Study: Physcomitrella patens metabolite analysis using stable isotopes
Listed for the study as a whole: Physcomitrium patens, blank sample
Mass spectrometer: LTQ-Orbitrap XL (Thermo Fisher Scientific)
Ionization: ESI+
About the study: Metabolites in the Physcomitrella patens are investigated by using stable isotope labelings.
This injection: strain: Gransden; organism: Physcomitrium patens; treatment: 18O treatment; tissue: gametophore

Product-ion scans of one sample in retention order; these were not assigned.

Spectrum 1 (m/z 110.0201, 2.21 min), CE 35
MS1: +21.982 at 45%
- 83.053 : 100
- 69.001 : 26
- 104.935 : 23

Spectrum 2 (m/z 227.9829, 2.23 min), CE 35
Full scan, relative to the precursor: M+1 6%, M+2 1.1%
- 186.937 : 100

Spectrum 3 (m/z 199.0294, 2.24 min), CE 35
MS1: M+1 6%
- 157.982 : 100
- 100.095 : 7
- 181.120 : 6
- 153.080 : 4

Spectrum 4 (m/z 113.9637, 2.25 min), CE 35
- 72.926 : 100
- 97.018 : 31
- 93.025 : 21
- 105.068 : 20
- 55.945 : 13
- 86.076 : 13
- 83.927 : 12
- 70.927 : 4
- 88.022 : 3

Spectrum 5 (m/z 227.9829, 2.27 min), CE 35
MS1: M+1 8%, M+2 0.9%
- 186.942 : 100

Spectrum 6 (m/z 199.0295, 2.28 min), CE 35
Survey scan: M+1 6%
- 158.044 : 100
- 99.993 : 9
- 181.135 : 6
- 153.042 : 5

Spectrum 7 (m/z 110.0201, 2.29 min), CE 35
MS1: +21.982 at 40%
- 89.639 : 100
- 98.395 : 26

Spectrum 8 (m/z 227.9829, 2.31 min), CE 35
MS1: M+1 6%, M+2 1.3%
- 187.006 : 100

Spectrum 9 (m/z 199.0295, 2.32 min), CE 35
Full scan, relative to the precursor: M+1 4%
- 157.998 : 100
- 74.067 : 24
- 100.068 : 9
- 181.158 : 6
- 153.131 : 5
- 117.119 : 3

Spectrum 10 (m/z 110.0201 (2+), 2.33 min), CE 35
- 89.636 : 100
- 98.494 : 25

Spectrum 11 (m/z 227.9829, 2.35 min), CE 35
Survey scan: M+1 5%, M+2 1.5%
- 186.991 : 100

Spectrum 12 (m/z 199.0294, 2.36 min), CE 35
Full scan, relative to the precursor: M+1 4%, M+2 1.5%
- 158.070 : 100
- 153.019 : 7
- 181.082 : 5
- 157.187 : 3
